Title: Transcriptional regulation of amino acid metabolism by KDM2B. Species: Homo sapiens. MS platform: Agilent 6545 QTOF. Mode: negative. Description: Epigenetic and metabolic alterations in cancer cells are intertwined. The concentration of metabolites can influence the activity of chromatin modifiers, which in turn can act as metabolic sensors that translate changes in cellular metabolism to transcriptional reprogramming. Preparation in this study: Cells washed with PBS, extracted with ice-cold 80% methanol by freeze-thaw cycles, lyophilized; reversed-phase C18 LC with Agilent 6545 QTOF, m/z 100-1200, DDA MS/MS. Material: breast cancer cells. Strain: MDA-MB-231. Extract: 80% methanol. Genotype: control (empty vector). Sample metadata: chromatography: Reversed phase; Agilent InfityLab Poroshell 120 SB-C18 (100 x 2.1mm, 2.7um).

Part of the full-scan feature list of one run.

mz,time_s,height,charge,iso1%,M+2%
451.0382,951,3.9e4,-,-,-
287.0394,951,3.8e4,-,-,-
470.0879,952,2.4e5,1,20,-
348.1845,952,3.7e4,-,-,-
235.1700,952,3.7e5,1,16,-
144.9908,952,9.7e4,-,-,-
349.1799,952,4.7e4,1,35,-
180.9879,953,4.9e4,-,-,-
291.1601,953,3.1e5,1,17,-
343.2130,953,5.1e4,-,-,-
286.9967,954,4.2e4,-,-,-
257.1760,955,4.0e4,-,-,-
241.1809,956,1.4e5,-,-,-
255.1964,956,5.6e4,-,-,-
144.9907,957,8.8e4,-,-,-
160.9753,957,4.4e4,-,-,-
315.2539,959,2.7e5,1,23,-
329.2337,959,9.4e4,1,20,-
325.1482,959,3.6e4,-,-,-
247.0280,961,2.2e5,-,-,-
145.0280,961,9.0e4,-,-,-
497.3482,961,3.8e4,-,-,-
327.2175,962,5.1e4,-,-,-
291.1601,962,3.0e5,1,19,-
188.9323,963,3.8e4,-,-,-
545.1240,963,4.2e4,1,51,-
257.2122,964,4.4e4,-,-,-
363.0721,964,3.7e4,-,-,-
302.0504,964,3.7e4,-,-,-
297.2437,965,5.7e4,-,-,-
144.9907,965,9.1e4,-,-,-
192.0336,966,1.1e5,-,-,-
439.1190,967,2.7e5,1,29,7
311.2233,967,9.4e4,1,21,-
273.1271,968,7.0e4,-,-,-
451.0381,968,3.8e4,-,-,-
103.0229,969,6.8e4,-,-,-
161.0231,969,4.8e4,-,-,-
339.2151,969,3.9e4,-,-,-
291.0071,971,1.3e5,-,-,-
317.1869,971,1.6e5,1,16,-
246.1859,971,3.9e4,-,-,-
371.2437,972,7.7e4,1,20,-
270.2155,972,6.8e4,-,-,-
229.1803,972,5.3e4,-,-,-
381.1128,972,5.2e4,1,37,-
180.8987,972,5.1e4,-,-,-
255.1963,972,6.8e4,-,-,-
467.1129,972,3.9e4,-,-,-
343.2129,972,3.7e4,-,-,-
291.1600,974,8.6e4,-,-,-
409.1078,974,6.9e4,1,22,-
192.9281,974,3.9e4,-,-,-
102.9553,974,8.2e4,-,-,-
287.2232,975,1.7e5,1,12,-
333.1353,975,8.6e4,-,-,-
277.1920,975,6.1e4,-,-,-
415.3184,975,3.1e5,1,26,-
427.0980,975,3.0e5,1,33,-
206.0496,975,1.0e5,-,-,-
144.9907,975,9.6e4,-,-,-
473.1042,975,7.6e4,1,30,-
351.0088,976,5.7e4,-,-,-
307.1586,977,1.3e5,-,-,-
295.0604,978,5.6e4,-,-,-
413.0248,978,3.9e4,-,-,-
321.2102,978,1.0e5,-,-,-
103.0230,978,6.9e4,-,-,-
355.1953,978,4.2e4,-,-,-
291.0658,980,1.3e5,-,-,-
145.0280,980,8.9e4,-,-,-
517.1289,980,6.9e4,1,41,-
351.0475,980,4.8e4,-,-,-
161.0231,980,4.1e4,-,-,-
512.2997,981,2.5e5,1,28,-
449.0058,981,4.1e4,-,-,-
333.0805,982,9.0e4,-,-,-
291.0658,985,1.3e5,-,-,-
144.9907,987,9.0e4,-,-,-
305.1757,987,6.6e4,1,23,-
349.0558,987,8.7e4,-,-,-
313.1578,988,8.0e4,-,-,-
385.0110,988,4.0e4,-,-,-
397.1387,989,7.7e4,-,-,-
305.1869,989,4.6e4,-,-,-
451.0381,989,3.7e4,-,-,-
311.2232,989,1.4e5,1,22,-
363.0719,989,3.7e4,-,-,-
315.2177,990,5.8e4,-,-,-
283.2277,991,1.1e5,1,15,-
255.1963,991,1.8e5,1,15,-
483.1087,991,1.1e5,1,24,-
299.2226,992,2.1e5,1,15,-
291.0658,992,1.3e5,-,-,-
391.2857,993,4.0e4,-,-,-
437.2918,993,5.1e4,-,-,-
292.0493,995,4.0e4,-,-,-
207.0460,995,1.1e5,-,-,-
512.2997,996,2.7e5,1,23,-
335.0727,996,6.6e4,-,-,-
